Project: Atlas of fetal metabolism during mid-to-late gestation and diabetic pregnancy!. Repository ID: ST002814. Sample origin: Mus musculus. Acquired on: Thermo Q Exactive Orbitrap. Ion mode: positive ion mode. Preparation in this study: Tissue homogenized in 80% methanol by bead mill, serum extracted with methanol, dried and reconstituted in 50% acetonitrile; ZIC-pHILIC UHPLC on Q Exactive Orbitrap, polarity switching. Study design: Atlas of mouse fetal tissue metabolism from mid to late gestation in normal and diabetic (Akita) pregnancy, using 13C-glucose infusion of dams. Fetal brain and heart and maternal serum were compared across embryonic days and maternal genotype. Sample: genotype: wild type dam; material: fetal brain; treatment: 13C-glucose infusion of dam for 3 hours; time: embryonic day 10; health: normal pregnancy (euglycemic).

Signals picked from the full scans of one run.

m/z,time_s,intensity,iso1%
212.175,21,6.0e4,-
190.144,24,5.3e3,-
118.091,24,3.6e3,-
158.173,31,4.3e3,-
180.981,31,3.6e3,-
212.130,38,5.3e4,-
212.057,38,2.4e4,-
278.083,38,5.0e3,-
199.108,38,4.1e3,-
143.070,38,3.8e3,-
212.177,41,7.3e4,-
462.145,41,4.9e3,-
128.082,41,4.3e3,-
106.972,41,3.9e3,-
319.166,45,4.8e3,-
227.164,45,4.6e3,-
182.048,45,4.2e3,-
212.011,48,6.0e4,-
212.174,48,4.5e4,-
391.960,48,6.9e3,-
213.064,48,4.6e3,-
205.118,52,4.7e3,-
138.091,52,4.4e3,-
335.157,55,7.0e3,-
233.982,55,5.3e3,-
213.184,55,4.6e3,-
183.138,55,4.6e3,-
150.076,55,4.6e3,-
119.086,55,4.5e3,-
468.388,55,4.1e3,-
213.094,59,3.3e4,-
216.196,59,5.5e3,-
87.045,59,4.3e3,-
242.175,59,4.3e3,-
112.051,59,3.9e3,-
212.061,62,5.6e4,-
212.136,62,2.0e4,-
200.968,62,5.9e3,-
645.125,62,5.4e3,-
234.065,62,5.0e3,-
232.190,62,4.5e3,-
171.055,65,8.2e3,-
212.015,69,5.6e4,-
212.126,69,4.3e4,-
405.199,72,1.3e4,-
218.102,72,6.2e3,-
201.185,72,5.2e3,-
175.108,72,4.8e3,-
333.168,72,4.5e3,-
315.158,76,9.7e4,-
400.243,82,1.4e5,-
126.079,85,2.6e5,-
86.951,88,2.8e5,-
762.528,88,2.7e5,-
473.327,88,2.7e5,-
788.544,88,2.7e5,-
794.604,88,2.7e5,-
70.926,88,2.5e5,-
752.554,88,2.5e5,-
85.507,91,2.8e5,-
336.902,91,2.7e5,-
463.342,91,2.7e5,-
350.326,91,2.7e5,-
674.504,91,2.6e5,-
81.618,91,2.3e5,-
87.175,91,2.1e5,-
614.446,91,2.0e5,-
226.216,94,2.7e5,-
599.389,94,2.7e5,-
496.420,94,2.6e5,-
337.200,94,2.5e5,-
714.605,94,2.5e5,-
791.539,94,2.4e5,-
304.248,96,2.8e5,-
416.228,96,2.7e5,-
70.820,96,1.7e5,-
568.583,99,2.8e5,-
540.446,99,2.7e5,-
70.065,99,2.7e5,-
121.064,99,2.5e5,-
561.179,99,2.4e5,-
398.311,99,1.9e5,-
105.069,99,1.8e5,-
288.341,102,2.0e5,-
268.226,105,2.8e5,-
172.169,105,2.6e5,-
332.315,105,2.5e5,-
352.320,105,2.3e5,-
183.149,105,2.3e5,-
118.065,105,1.6e5,-
262.165,108,2.6e5,-
199.133,108,2.5e5,-
169.122,108,2.5e5,-
181.122,108,2.3e5,-
324.201,108,2.2e5,-
332.279,108,1.9e5,-
244.227,111,2.4e5,-
272.258,111,2.3e5,-
365.300,111,2.2e5,-
453.404,111,2.1e5,-
229.143,111,1.7e5,-
115.075,113,2.6e5,-
274.164,113,1.9e5,-
186.112,116,2.7e5,-
250.201,116,2.0e5,-
196.133,116,1.4e5,-
167.106,119,2.8e5,-
236.166,119,2.4e5,-
121.101,119,2.3e5,-
213.159,119,2.0e5,-
183.102,119,1.6e5,-
79.022,122,1.8e5,-
509.279,122,1.2e5,-
302.245,125,2.1e5,-
124.087,125,1.6e5,-
260.185,125,1.4e5,-
128.107,125,1.1e5,-
282.347,128,2.2e5,-
137.081,128,1.8e5,-
353.266,128,1.4e5,-
314.147,128,9.4e4,-
168.123,131,2.2e5,-
197.093,131,2.2e5,-
162.112,131,1.9e5,-
383.326,131,9.7e4,-
198.126,131,7.6e4,-
172.116,134,1.4e5,-
125.071,134,8.9e4,-
214.143,134,6.7e4,-
210.110,137,1.1e5,-
331.284,137,9.4e4,-
86.061,137,7.2e4,-
203.139,137,7.0e4,-
207.123,137,7.0e4,-
115.076,137,6.8e4,-
204.069,137,6.6e4,-
343.314,137,6.5e4,-
433.330,137,5.5e4,-
192.069,140,2.1e5,-
272.295,140,7.4e4,-
214.155,140,6.6e4,-
209.138,140,6.5e4,-
301.107,143,7.8e4,-
201.126,143,7.7e4,-
218.175,146,1.7e5,-
172.097,146,1.1e5,-
131.070,146,9.2e4,-
332.331,146,5.2e4,-
280.386,146,4.9e4,-
139.075,146,4.1e4,-
132.102,150,1.5e5,-
192.124,150,1.4e5,-
123.041,150,7.9e4,-
247.173,150,6.0e4,-
383.217,150,5.0e4,-
245.099,153,2.5e5,-
400.244,153,1.0e5,-
159.113,153,8.7e4,-
123.019,153,6.2e4,-
149.117,156,2.4e5,-
304.299,156,2.2e5,26
237.911,156,1.0e5,-
103.955,156,9.3e4,-
404.327,156,7.2e4,-
130.966,156,5.0e4,-
609.344,156,4.2e4,-
150.058,156,4.0e4,-
105.954,156,3.9e4,-
282.231,159,1.3e5,-
130.086,159,1.1e5,-
192.091,159,9.3e4,-
284.331,159,5.2e4,-
313.175,159,5.1e4,-
148.097,159,4.3e4,-
154.050,159,4.3e4,-
124.052,159,3.7e4,-
124.112,159,2.9e4,-
176.128,162,1.1e5,-
234.133,162,9.4e4,-
148.043,162,9.2e4,-
291.191,162,6.1e4,-
161.092,162,5.8e4,-
212.064,162,5.7e4,-
304.211,162,5.0e4,-
152.107,162,4.0e4,-
233.150,162,3.0e4,-
262.024,166,1.5e5,-
282.404,166,1.2e5,-
166.107,166,8.2e4,-
282.157,166,5.6e4,-
228.123,166,4.9e4,-
149.081,166,4.1e4,-
244.997,166,3.8e4,-
158.154,166,3.2e4,-
216.123,166,3.1e4,-
143.081,166,2.9e4,-
112.076,166,2.5e4,-
224.185,166,2.5e4,-
216.066,166,2.3e4,-
171.120,169,1.4e5,-
147.076,169,6.9e4,-
256.299,169,6.8e4,-
170.092,169,5.4e4,-
380.086,172,1.6e5,-
146.027,172,6.7e4,-
139.050,172,5.5e4,-
134.081,172,4.3e4,-
211.144,172,4.2e4,-
102.092,172,2.9e4,-
188.092,175,5.5e4,-
189.123,175,5.1e4,-
295.310,175,3.0e4,-
232.142,178,2.5e4,-
100.112,178,2.2e4,-
232.145,178,1.8e4,-
104.043,178,1.7e4,-
85.065,178,1.7e4,-
168.065,181,1.6e5,-
168.102,181,1.1e5,-
240.102,181,8.7e4,26
118.123,181,5.1e4,-
164.045,181,4.2e4,-
146.072,181,3.4e4,-
189.148,181,2.0e4,-
286.023,181,2.0e4,-
279.134,181,1.8e4,-
148.034,181,1.4e4,-
228.268,185,8.3e4,22
170.081,185,7.9e4,-
212.105,185,6.3e4,-
286.103,185,4.4e4,-
229.082,185,4.0e4,-
462.151,185,3.5e4,-
150.055,185,2.9e4,-
312.130,185,2.4e4,-
145.097,185,1.7e4,-
302.084,185,1.7e4,-
117.055,185,1.5e4,-
171.054,185,1.3e4,-
283.103,188,6.6e4,-
151.061,188,3.1e4,-
165.113,188,3.0e4,-
169.061,188,2.4e4,-
232.191,188,2.3e4,-
239.149,188,1.5e4,-
312.156,188,1.3e4,-
219.018,191,9.2e4,-
140.034,191,5.0e4,-
219.134,191,4.1e4,-
241.000,191,2.5e4,-
262.092,191,2.4e4,-
236.044,194,2.8e4,-
260.160,194,2.0e4,-
230.085,194,1.4e4,-
256.118,194,1.2e4,-
220.030,197,9.0e4,-
206.081,197,5.1e4,-
232.060,197,3.5e4,-
221.015,197,3.3e4,-
223.108,197,1.5e4,-
150.112,200,1.0e5,-
113.035,200,5.8e4,-
220.163,200,2.2e4,-
353.145,200,2.2e4,-
225.123,200,1.3e4,-
212.084,204,7.2e4,-
220.128,204,5.9e4,-
208.190,204,3.7e4,-
136.051,204,3.2e4,-
165.086,204,3.0e4,-
282.297,204,2.9e4,-
232.249,204,2.3e4,-
254.102,204,2.1e4,-
280.162,204,1.6e4,-
238.093,204,1.5e4,-
242.138,204,1.5e4,-
243.137,204,1.4e4,-
195.065,204,1.2e4,-
202.107,207,2.1e5,11
220.204,207,1.0e5,-
212.178,207,8.5e4,-
276.195,207,8.1e4,20
271.114,207,6.8e4,-
479.192,207,4.7e4,28
180.102,207,2.8e4,-
265.175,207,2.5e4,-
220.095,207,2.4e4,-
264.081,207,2.3e4,-
224.091,207,1.5e4,-
224.128,207,1.4e4,-
151.087,207,1.3e4,-
225.134,207,1.3e4,-
284.196,207,1.2e4,-
256.165,210,1.2e5,15
212.127,210,9.1e4,-
184.097,210,8.3e4,-
273.120,210,4.1e4,-
245.149,210,3.6e4,-
253.263,210,2.8e4,-
272.117,210,2.7e4,-
220.074,210,2.4e4,-
220.135,210,1.9e4,-
262.193,210,1.8e4,-
346.073,210,1.7e4,-
269.101,210,1.6e4,-
143.070,210,1.6e4,-
178.107,210,1.2e4,-
226.107,210,1.1e4,-
323.181,214,2.1e5,-
134.027,214,1.9e5,-
258.108,214,1.7e5,12
258.073,214,1.0e5,-
246.114,214,7.2e4,-
461.210,214,7.1e4,20
212.016,214,6.9e4,-
453.187,214,6.4e4,19
261.028,214,5.2e4,-
221.115,214,4.9e4,-
182.102,214,3.6e4,-
200.164,214,3.4e4,-
390.223,214,2.9e4,-
391.960,214,1.7e4,-
262.143,214,1.5e4,-
257.113,214,1.4e4,-
113.060,214,1.4e4,-
220.152,217,1.1e5,-
220.129,217,7.7e4,-
220.109,217,7.0e4,-
114.055,217,6.2e4,-
324.091,217,5.8e4,-
274.165,217,2.0e4,-
98.023,217,1.8e4,-
197.128,217,1.8e4,-
236.112,217,1.7e4,-
232.118,217,1.7e4,-
245.118,217,1.7e4,-
305.124,217,1.4e4,-
427.154,217,1.4e4,-
193.002,217,1.4e4,-
519.247,217,1.3e4,-
213.052,220,4.3e4,-
342.202,220,4.2e4,-
136.079,220,2.3e4,-
434.038,220,2.0e4,-
323.095,220,1.6e4,-
165.076,220,1.5e4,-
99.056,220,1.4e4,-
241.154,223,1.1e5,-
90.055,223,7.9e4,-
171.076,223,3.8e4,-
137.059,223,3.6e4,-
182.056,223,3.3e4,-
135.076,223,3.2e4,-
324.184,223,3.1e4,-
154.990,223,2.9e4,-
186.076,223,2.7e4,-
178.053,223,2.6e4,-
355.172,223,2.5e4,-
126.066,223,2.3e4,-
401.247,223,2.2e4,-
332.185,223,2.0e4,-
127.016,223,1.8e4,-
464.205,223,1.6e4,-
347.149,223,1.6e4,-
370.233,223,1.2e4,-
264.159,223,1.2e4,-
258.170,227,2.3e5,14
220.082,227,9.0e4,-
146.081,227,8.9e4,-
220.156,227,5.8e4,-
293.258,227,2.5e4,-
234.982,227,2.4e4,-
217.082,227,2.1e4,-
136.044,227,1.9e4,-
215.102,227,1.9e4,-
446.069,227,1.5e4,-
164.083,227,1.5e4,-
180.087,227,1.3e4,-
160.097,230,1.2e5,-
215.139,230,1.0e5,-
168.032,230,5.8e4,-
115.087,230,4.3e4,-
115.063,230,3.5e4,-
212.012,233,1.1e5,-
325.153,233,5.2e4,-
114.034,233,4.9e4,-
220.207,233,4.1e4,-
152.057,233,2.5e4,-
200.092,233,2.3e4,-
199.169,233,1.7e4,-
328.138,233,1.7e4,-
227.125,233,1.7e4,-
158.096,233,1.4e4,-
166.073,236,2.4e5,14
200.237,236,1.3e5,14
181.053,236,2.8e4,-
413.123,236,1.7e4,-
169.086,236,1.6e4,-
117.066,236,1.5e4,-
180.044,236,1.3e4,-
